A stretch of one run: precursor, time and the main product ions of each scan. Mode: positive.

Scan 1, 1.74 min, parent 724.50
135.001 = 0.54, 162.048 = 0.33, 191.038 = 0.59, 203.050 = 1.00, 216.922 = 0.75, 219.025 = 0.41, 226.951 = 0.41, 232.896 = 0.34, 256.819 = 0.30, 270.975 = 0.60, 654.726 = 0.36, 704.646 = 0.30, 712.659 = 0.35, 716.676 = 0.34

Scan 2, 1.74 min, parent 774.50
203.051 = 0.81, 430.690 = 0.73, 432.690 = 0.56, 488.652 = 0.57, 546.607 = 0.57, 548.608 = 0.97, 550.603 = 0.65, 604.569 = 0.75, 606.570 = 1.00, 608.564 = 0.87, 664.521 = 0.95, 666.522 = 1.00, 722.485 = 0.56, 724.483 = 0.63

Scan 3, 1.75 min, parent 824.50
135.002 = 0.35, 203.052 = 1.00, 219.025 = 0.34, 608.571 = 0.35, 666.520 = 0.47, 668.516 = 0.37, 722.487 = 0.34, 724.485 = 0.34, 780.443 = 0.52, 782.437 = 0.55, 784.429 = 0.51, 802.419 = 0.45, 802.729 = 0.35, 820.553 = 0.39

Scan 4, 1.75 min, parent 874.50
191.039 = 0.36, 203.052 = 0.73, 774.620 = 0.32, 780.443 = 0.74, 782.437 = 1.00, 784.437 = 0.50, 798.416 = 0.34, 800.422 = 0.34, 854.719 = 0.36, 856.593 = 0.39, 862.575 = 0.37, 863.544 = 0.49, 864.549 = 0.42, 866.711 = 0.35

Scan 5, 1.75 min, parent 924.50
782.444 = 0.53, 784.439 = 1.00, 786.435 = 0.65, 794.442 = 0.63, 796.421 = 0.99, 798.417 = 0.86, 800.411 = 0.75, 834.505 = 0.64, 870.521 = 0.65, 904.702 = 0.59, 906.548 = 0.55, 908.615 = 0.75, 914.593 = 0.54, 919.627 = 0.62

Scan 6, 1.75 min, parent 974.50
664.539 = 0.32, 778.451 = 0.47, 780.447 = 0.65, 782.452 = 1.00, 784.437 = 0.74, 786.438 = 0.40, 796.421 = 0.48, 798.425 = 0.46, 800.418 = 0.57, 836.498 = 0.32, 954.334 = 0.37, 956.323 = 0.51, 958.333 = 0.43, 960.312 = 0.51

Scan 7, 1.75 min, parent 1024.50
778.449 = 0.42, 780.441 = 0.71, 782.437 = 1.00, 784.438 = 0.70, 786.437 = 0.41, 796.424 = 0.42, 798.423 = 0.43, 800.413 = 0.41, 924.551 = 0.24, 1004.446 = 0.24, 1014.288 = 0.34, 1016.267 = 0.25, 1017.548 = 0.28, 1021.586 = 0.26

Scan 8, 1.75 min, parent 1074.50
203.049 = 0.56, 780.433 = 0.66, 782.449 = 1.00, 784.438 = 0.84, 796.423 = 0.67, 798.433 = 0.66, 864.548 = 0.58, 1056.614 = 0.63, 1060.598 = 0.57, 1061.578 = 0.57, 1064.399 = 0.56, 1064.585 = 0.72, 1070.449 = 0.58, 1072.448 = 0.60

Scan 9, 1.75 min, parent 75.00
55.053 = 0.03, 56.049 = 0.04, 58.064 = 0.07, 59.059 = 0.56, 60.043 = 1.00, 61.041 = 0.20, 70.064 = 0.06

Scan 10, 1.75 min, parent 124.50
55.053 = 0.10, 56.048 = 0.15, 58.064 = 1.00, 59.071 = 0.34, 60.044 = 0.31, 60.080 = 0.10, 70.064 = 0.41, 72.080 = 0.21, 80.946 = 0.09, 84.043 = 0.25, 84.079 = 0.12, 104.105 = 0.10, 114.065 = 0.10, 118.086 = 0.70

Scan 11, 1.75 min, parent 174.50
58.064 = 0.14, 59.060 = 0.32, 60.080 = 0.18, 70.064 = 0.37, 80.947 = 0.41, 82.943 = 0.17, 84.080 = 0.14, 85.027 = 0.24, 90.975 = 0.18, 100.075 = 0.18, 103.038 = 0.22, 118.086 = 0.82, 157.096 = 0.30, 162.112 = 1.00

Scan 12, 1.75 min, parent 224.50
80.948 = 0.36, 82.945 = 0.13, 90.977 = 0.25, 96.922 = 0.08, 135.003 = 0.17, 144.102 = 0.40, 158.965 = 0.10, 162.050 = 0.15, 174.016 = 0.07, 187.059 = 0.15, 191.041 = 0.10, 203.054 = 1.00, 204.059 = 0.11, 205.159 = 0.18

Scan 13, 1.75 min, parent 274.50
80.948 = 1.00, 82.945 = 0.31, 90.977 = 0.22, 96.922 = 0.13, 135.002 = 0.56, 138.907 = 0.14, 149.023 = 0.68, 154.968 = 0.15, 158.965 = 0.15, 160.034 = 0.16, 162.050 = 0.52, 203.052 = 0.98, 216.923 = 0.22, 226.953 = 0.14

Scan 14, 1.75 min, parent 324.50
80.946 = 0.75, 82.943 = 0.23, 96.921 = 0.17, 135.001 = 1.00, 136.047 = 0.16, 154.967 = 0.18, 160.033 = 0.20, 162.048 = 0.48, 191.040 = 0.35, 194.960 = 0.13, 196.864 = 0.12, 203.051 = 0.94, 206.892 = 0.15, 216.921 = 0.30

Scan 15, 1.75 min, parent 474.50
80.948 = 0.31, 135.003 = 0.84, 162.050 = 0.50, 191.040 = 0.41, 196.864 = 0.34, 198.862 = 0.35, 216.922 = 1.00, 218.920 = 0.30, 226.952 = 0.53, 254.822 = 0.42, 256.819 = 0.58, 258.819 = 0.31, 341.018 = 0.39, 445.118 = 0.35

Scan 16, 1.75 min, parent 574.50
135.001 = 1.00, 162.049 = 0.54, 191.040 = 0.67, 198.861 = 0.32, 203.050 = 0.47, 206.892 = 0.34, 216.921 = 0.74, 226.950 = 0.47, 254.823 = 0.47, 256.820 = 0.64, 258.815 = 0.40, 260.945 = 0.42, 270.976 = 0.36, 338.917 = 0.45

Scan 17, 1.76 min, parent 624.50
135.001 = 0.93, 191.039 = 0.64, 203.051 = 0.70, 216.922 = 0.89, 226.951 = 0.67, 254.823 = 0.63, 256.819 = 1.00, 258.815 = 0.59, 260.949 = 0.46, 270.976 = 0.68, 355.070 = 0.55, 372.736 = 0.48, 430.695 = 0.50, 610.182 = 0.96

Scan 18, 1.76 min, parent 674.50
135.002 = 0.69, 162.047 = 0.39, 191.040 = 0.57, 203.052 = 1.00, 216.922 = 0.74, 218.920 = 0.31, 226.952 = 0.45, 254.825 = 0.33, 256.819 = 0.58, 260.947 = 0.29, 270.977 = 0.65, 308.877 = 0.30, 314.779 = 0.29, 488.657 = 0.43

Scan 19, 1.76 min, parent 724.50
135.001 = 0.79, 150.974 = 0.35, 162.049 = 0.36, 191.038 = 0.77, 203.051 = 1.00, 216.920 = 0.81, 219.025 = 0.49, 226.949 = 0.34, 270.973 = 0.62, 308.875 = 0.35, 550.602 = 0.36, 576.707 = 0.35, 609.835 = 0.34, 714.672 = 0.48

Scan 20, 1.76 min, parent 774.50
432.691 = 0.58, 488.651 = 0.58, 490.651 = 0.63, 548.608 = 0.68, 550.607 = 0.60, 604.570 = 0.69, 606.567 = 0.90, 608.565 = 0.84, 662.530 = 0.69, 664.527 = 0.96, 666.518 = 1.00, 668.526 = 0.68, 722.480 = 0.58, 724.481 = 0.83

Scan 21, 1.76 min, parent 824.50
135.000 = 0.43, 191.039 = 0.43, 203.050 = 0.89, 662.522 = 0.41, 664.532 = 0.47, 666.519 = 0.50, 778.445 = 0.42, 780.447 = 0.82, 782.431 = 1.00, 784.429 = 0.79, 800.416 = 0.42, 802.404 = 0.67, 806.470 = 0.41, 816.651 = 0.50

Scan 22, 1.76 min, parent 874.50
135.000 = 0.40, 191.040 = 0.46, 203.050 = 0.38, 676.557 = 0.40, 778.448 = 0.51, 780.431 = 0.73, 782.434 = 1.00, 784.422 = 0.43, 822.551 = 0.38, 852.495 = 0.56, 854.475 = 0.42, 859.672 = 0.44, 864.575 = 0.54, 868.645 = 0.37

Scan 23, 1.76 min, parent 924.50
780.450 = 0.42, 782.452 = 0.60, 784.444 = 0.59, 786.444 = 0.55, 794.425 = 0.47, 796.424 = 0.52, 798.414 = 1.00, 800.406 = 0.50, 855.617 = 0.46, 902.559 = 0.48, 906.565 = 0.43, 912.626 = 0.52, 914.642 = 0.49, 918.645 = 0.49

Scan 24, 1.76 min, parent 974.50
778.449 = 0.36, 780.441 = 0.57, 782.440 = 1.00, 784.449 = 0.70, 786.435 = 0.37, 796.422 = 0.46, 798.424 = 0.39, 800.421 = 0.41, 802.406 = 0.32, 954.320 = 0.29, 955.571 = 0.25, 956.316 = 0.28, 964.531 = 0.43, 972.287 = 0.32

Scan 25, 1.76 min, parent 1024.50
203.051 = 0.36, 778.438 = 0.33, 780.441 = 1.00, 782.450 = 0.85, 784.443 = 0.64, 786.438 = 0.39, 794.432 = 0.34, 796.420 = 0.45, 798.417 = 0.58, 800.411 = 0.45, 836.487 = 0.30, 1004.536 = 0.30, 1006.659 = 0.31, 1016.262 = 0.40

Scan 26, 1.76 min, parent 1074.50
780.439 = 0.84, 782.454 = 0.66, 784.437 = 0.58, 794.420 = 0.61, 798.415 = 0.77, 888.556 = 0.60, 1018.549 = 0.59, 1052.501 = 0.61, 1054.622 = 0.77, 1061.554 = 1.00, 1066.417 = 0.63, 1068.398 = 0.67, 1071.510 = 0.71, 1072.473 = 0.64

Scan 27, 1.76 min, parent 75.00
55.054 = 0.05, 56.050 = 0.04, 57.058 = 0.04, 58.065 = 0.06, 59.060 = 0.63, 60.044 = 1.00, 61.041 = 0.24, 70.065 = 0.08, 72.080 = 0.05

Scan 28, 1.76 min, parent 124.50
55.054 = 0.16, 56.049 = 0.16, 58.064 = 1.00, 59.071 = 0.35, 60.043 = 0.45, 70.064 = 0.51, 72.080 = 0.37, 80.947 = 0.17, 82.025 = 0.12, 84.044 = 0.27, 104.106 = 0.26, 114.065 = 0.27, 118.085 = 0.92, 119.089 = 0.12

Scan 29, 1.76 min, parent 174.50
59.061 = 0.22, 60.080 = 0.13, 70.065 = 0.32, 80.947 = 0.36, 85.028 = 0.17, 90.975 = 0.13, 100.075 = 0.13, 103.037 = 0.18, 118.086 = 0.78, 135.001 = 0.13, 157.096 = 0.34, 160.094 = 0.14, 162.112 = 1.00, 163.115 = 0.13

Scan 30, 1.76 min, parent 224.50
80.948 = 0.40, 82.945 = 0.14, 90.977 = 0.24, 96.922 = 0.08, 135.004 = 0.21, 144.103 = 0.42, 149.022 = 0.08, 158.965 = 0.10, 162.053 = 0.12, 187.059 = 0.17, 191.041 = 0.10, 203.054 = 1.00, 204.058 = 0.12, 205.161 = 0.14

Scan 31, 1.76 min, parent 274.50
80.947 = 0.78, 82.944 = 0.33, 90.976 = 0.24, 96.921 = 0.16, 135.001 = 0.70, 149.022 = 0.87, 150.021 = 0.15, 158.962 = 0.21, 160.033 = 0.20, 162.048 = 0.48, 174.014 = 0.15, 203.050 = 1.00, 216.920 = 0.24, 226.949 = 0.19

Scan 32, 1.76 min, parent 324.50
80.946 = 0.61, 82.943 = 0.22, 90.975 = 0.13, 96.920 = 0.15, 135.002 = 1.00, 138.903 = 0.13, 154.967 = 0.16, 162.049 = 0.39, 191.039 = 0.34, 203.052 = 0.97, 204.053 = 0.12, 206.891 = 0.14, 216.921 = 0.39, 280.958 = 0.12

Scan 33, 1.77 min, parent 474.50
80.948 = 0.37, 135.002 = 1.00, 162.049 = 0.54, 191.040 = 0.47, 196.864 = 0.39, 198.862 = 0.42, 216.922 = 0.91, 218.919 = 0.27, 226.951 = 0.48, 254.823 = 0.39, 256.819 = 0.69, 258.817 = 0.36, 314.778 = 0.30, 341.019 = 0.37

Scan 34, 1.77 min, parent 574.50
135.002 = 1.00, 150.976 = 0.26, 162.050 = 0.41, 191.039 = 0.51, 198.861 = 0.30, 203.052 = 0.40, 216.923 = 0.64, 226.952 = 0.32, 254.823 = 0.42, 256.819 = 0.63, 258.816 = 0.31, 260.945 = 0.39, 270.978 = 0.38, 338.919 = 0.37

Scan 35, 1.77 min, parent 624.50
135.001 = 1.00, 162.050 = 0.40, 191.039 = 0.53, 203.050 = 0.58, 216.921 = 0.76, 226.950 = 0.49, 254.821 = 0.62, 256.819 = 0.85, 258.816 = 0.40, 270.975 = 0.76, 355.068 = 0.42, 430.694 = 0.47, 432.689 = 0.35, 610.174 = 0.61

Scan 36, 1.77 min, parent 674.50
135.001 = 0.88, 162.048 = 0.36, 191.039 = 0.52, 203.050 = 1.00, 216.921 = 0.65, 219.025 = 0.37, 226.948 = 0.48, 254.825 = 0.40, 256.819 = 0.50, 260.947 = 0.39, 270.974 = 0.55, 308.877 = 0.38, 310.876 = 0.39, 430.698 = 0.40

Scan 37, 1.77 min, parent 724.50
135.002 = 0.73, 162.050 = 0.29, 191.039 = 0.51, 203.052 = 1.00, 216.922 = 0.65, 219.025 = 0.49, 226.951 = 0.43, 260.949 = 0.30, 270.978 = 0.57, 308.881 = 0.41, 478.852 = 0.36, 708.778 = 0.31, 712.692 = 0.39, 714.672 = 0.37

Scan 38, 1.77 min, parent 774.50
203.050 = 0.71, 430.694 = 0.63, 432.690 = 0.68, 488.651 = 0.62, 546.608 = 0.70, 548.605 = 0.63, 550.607 = 0.62, 604.568 = 0.65, 606.572 = 0.91, 608.563 = 0.69, 664.523 = 1.00, 666.518 = 0.96, 722.484 = 0.61, 724.479 = 0.69

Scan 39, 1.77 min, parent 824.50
135.002 = 0.53, 191.038 = 0.45, 203.052 = 1.00, 548.603 = 0.43, 664.525 = 0.52, 666.518 = 0.47, 668.522 = 0.48, 780.443 = 0.63, 782.446 = 0.69, 784.435 = 0.63, 802.409 = 0.53, 802.508 = 0.50, 812.635 = 0.47, 813.681 = 0.49

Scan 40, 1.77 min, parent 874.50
191.040 = 0.36, 203.052 = 0.81, 219.028 = 0.41, 778.457 = 0.40, 780.444 = 0.95, 782.435 = 1.00, 784.433 = 0.57, 798.421 = 0.43, 802.400 = 0.36, 804.649 = 0.33, 852.517 = 0.36, 852.791 = 0.37, 862.642 = 0.53, 865.705 = 0.42

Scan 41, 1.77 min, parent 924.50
203.054 = 1.00, 748.675 = 0.62, 780.458 = 0.72, 782.448 = 0.63, 784.432 = 0.54, 786.456 = 0.67, 794.440 = 0.68, 796.425 = 0.74, 798.408 = 0.86, 802.420 = 0.57, 906.625 = 0.73, 908.529 = 0.55, 921.647 = 0.55, 922.523 = 0.55

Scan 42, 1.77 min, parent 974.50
203.050 = 0.34, 780.443 = 1.00, 782.444 = 0.83, 784.440 = 0.76, 796.422 = 0.49, 798.421 = 0.58, 800.419 = 0.33, 802.426 = 0.52, 958.329 = 0.46, 960.585 = 0.40, 962.641 = 0.38, 964.611 = 0.41, 970.308 = 0.38, 971.701 = 0.33

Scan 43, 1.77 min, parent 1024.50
203.053 = 0.48, 778.448 = 0.42, 780.444 = 0.65, 782.430 = 1.00, 784.447 = 0.70, 786.440 = 0.39, 794.422 = 0.34, 796.431 = 0.57, 798.425 = 0.38, 800.408 = 0.48, 854.495 = 0.30, 912.678 = 0.29, 1004.464 = 0.26, 1014.281 = 0.52

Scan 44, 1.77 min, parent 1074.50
203.052 = 0.77, 778.453 = 0.59, 780.463 = 1.00, 782.440 = 0.81, 784.438 = 0.93, 796.410 = 0.57, 800.405 = 0.65, 960.554 = 0.57, 964.555 = 0.56, 1052.586 = 0.62, 1054.406 = 0.81, 1066.420 = 0.74, 1067.563 = 0.62, 1068.396 = 0.56

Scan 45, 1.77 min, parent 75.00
55.053 = 0.05, 56.049 = 0.04, 58.065 = 0.06, 59.059 = 0.58, 59.860 = 0.05, 60.043 = 1.00, 61.041 = 0.19, 70.065 = 0.04

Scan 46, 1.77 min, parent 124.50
55.055 = 0.18, 56.050 = 0.12, 58.066 = 0.96, 59.073 = 0.38, 60.045 = 0.38, 70.066 = 0.45, 72.081 = 0.28, 80.948 = 0.15, 84.045 = 0.31, 84.081 = 0.11, 104.107 = 0.18, 114.066 = 0.22, 118.086 = 1.00, 119.089 = 0.09

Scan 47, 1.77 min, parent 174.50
58.066 = 0.14, 59.061 = 0.37, 60.081 = 0.15, 70.066 = 0.50, 80.948 = 0.51, 82.945 = 0.15, 84.082 = 0.15, 85.029 = 0.26, 90.977 = 0.18, 100.076 = 0.18, 103.040 = 0.29, 118.087 = 0.89, 157.098 = 0.29, 162.114 = 1.00

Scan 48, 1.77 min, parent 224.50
80.948 = 0.43, 82.944 = 0.17, 90.977 = 0.32, 96.922 = 0.13, 135.003 = 0.27, 144.100 = 0.34, 149.023 = 0.08, 158.963 = 0.13, 162.050 = 0.14, 187.058 = 0.14, 191.041 = 0.14, 203.053 = 1.00, 204.057 = 0.17, 205.159 = 0.18

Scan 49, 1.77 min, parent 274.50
80.946 = 1.00, 82.943 = 0.33, 90.974 = 0.24, 96.919 = 0.16, 135.001 = 0.98, 138.904 = 0.21, 149.021 = 0.88, 158.962 = 0.18, 160.032 = 0.16, 162.049 = 0.58, 174.012 = 0.17, 203.051 = 1.00, 216.921 = 0.27, 226.949 = 0.21

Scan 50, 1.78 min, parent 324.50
80.946 = 0.63, 82.943 = 0.21, 96.920 = 0.11, 135.001 = 1.00, 154.967 = 0.12, 160.034 = 0.11, 162.048 = 0.34, 164.920 = 0.11, 191.039 = 0.31, 196.864 = 0.13, 198.860 = 0.12, 203.052 = 0.82, 216.921 = 0.31, 218.919 = 0.12

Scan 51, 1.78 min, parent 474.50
80.948 = 0.30, 135.002 = 1.00, 162.050 = 0.45, 191.040 = 0.37, 196.866 = 0.30, 198.862 = 0.31, 216.922 = 0.75, 218.920 = 0.29, 226.950 = 0.35, 254.824 = 0.42, 256.820 = 0.48, 258.817 = 0.29, 270.977 = 0.33, 341.019 = 0.41

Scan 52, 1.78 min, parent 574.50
135.002 = 1.00, 150.975 = 0.22, 162.049 = 0.36, 191.038 = 0.45, 216.923 = 0.40, 226.951 = 0.27, 250.923 = 0.21, 254.822 = 0.33, 256.822 = 0.46, 258.818 = 0.25, 260.946 = 0.27, 270.977 = 0.34, 310.873 = 0.22, 338.918 = 0.26

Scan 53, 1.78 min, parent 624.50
135.002 = 1.00, 191.038 = 0.42, 203.051 = 0.37, 216.923 = 0.62, 226.949 = 0.34, 254.821 = 0.51, 256.820 = 0.56, 258.816 = 0.32, 260.947 = 0.51, 270.977 = 0.54, 338.918 = 0.31, 430.695 = 0.43, 432.691 = 0.39, 610.181 = 0.56

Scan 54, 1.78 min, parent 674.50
135.003 = 1.00, 191.040 = 0.57, 203.051 = 0.49, 216.920 = 0.67, 226.950 = 0.36, 256.821 = 0.49, 260.947 = 0.39, 270.978 = 0.64, 308.880 = 0.35, 310.877 = 0.50, 426.796 = 0.34, 454.837 = 0.34, 456.850 = 0.31, 488.655 = 0.37

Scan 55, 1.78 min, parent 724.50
135.001 = 1.00, 150.976 = 0.35, 162.047 = 0.35, 191.039 = 0.76, 203.052 = 0.91, 216.920 = 0.60, 219.026 = 0.35, 260.949 = 0.43, 270.975 = 0.70, 308.875 = 0.35, 310.873 = 0.34, 315.003 = 0.40, 546.613 = 0.39, 594.792 = 0.34

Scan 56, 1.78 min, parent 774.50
430.694 = 0.67, 432.693 = 0.64, 488.651 = 0.84, 546.611 = 0.68, 550.605 = 0.59, 604.568 = 0.69, 606.565 = 1.00, 608.559 = 0.86, 610.557 = 0.59, 664.526 = 0.72, 666.526 = 0.78, 668.515 = 0.57, 682.488 = 0.59, 724.478 = 0.72

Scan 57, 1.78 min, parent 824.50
135.003 = 0.43, 203.053 = 1.00, 270.979 = 0.41, 430.698 = 0.41, 606.578 = 0.43, 662.542 = 0.41, 664.525 = 0.61, 666.523 = 0.50, 780.445 = 0.82, 782.447 = 0.89, 784.442 = 0.60, 786.432 = 0.39, 800.735 = 0.53, 802.418 = 0.63

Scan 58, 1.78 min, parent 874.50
135.004 = 0.43, 203.053 = 0.65, 678.511 = 0.53, 714.670 = 0.42, 718.598 = 0.44, 778.441 = 0.41, 780.447 = 0.77, 782.451 = 1.00, 784.446 = 0.54, 796.423 = 0.56, 798.424 = 0.52, 864.594 = 0.43, 869.696 = 0.46, 870.495 = 0.41

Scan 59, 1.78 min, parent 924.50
203.051 = 0.77, 780.439 = 0.51, 784.434 = 0.60, 786.446 = 0.78, 788.440 = 0.51, 796.424 = 1.00, 798.425 = 0.70, 800.417 = 0.74, 839.557 = 0.48, 904.669 = 0.57, 908.633 = 0.62, 919.628 = 0.55, 920.575 = 0.74, 921.646 = 0.46

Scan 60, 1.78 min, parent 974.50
203.050 = 0.32, 778.451 = 0.31, 780.439 = 0.83, 782.439 = 1.00, 784.426 = 0.66, 786.431 = 0.44, 788.422 = 0.30, 794.422 = 0.37, 796.420 = 0.37, 798.420 = 0.57, 800.409 = 0.54, 818.399 = 0.27, 956.308 = 0.60, 958.307 = 0.46

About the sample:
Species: Homo sapiens
Acquired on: TripleTOF 5600+
Study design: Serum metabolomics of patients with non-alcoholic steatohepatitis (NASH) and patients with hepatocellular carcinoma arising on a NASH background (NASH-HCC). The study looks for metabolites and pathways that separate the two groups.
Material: serum
Method: SWATH positive mode
Clinical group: NASH with hepatocellular carcinoma
Title: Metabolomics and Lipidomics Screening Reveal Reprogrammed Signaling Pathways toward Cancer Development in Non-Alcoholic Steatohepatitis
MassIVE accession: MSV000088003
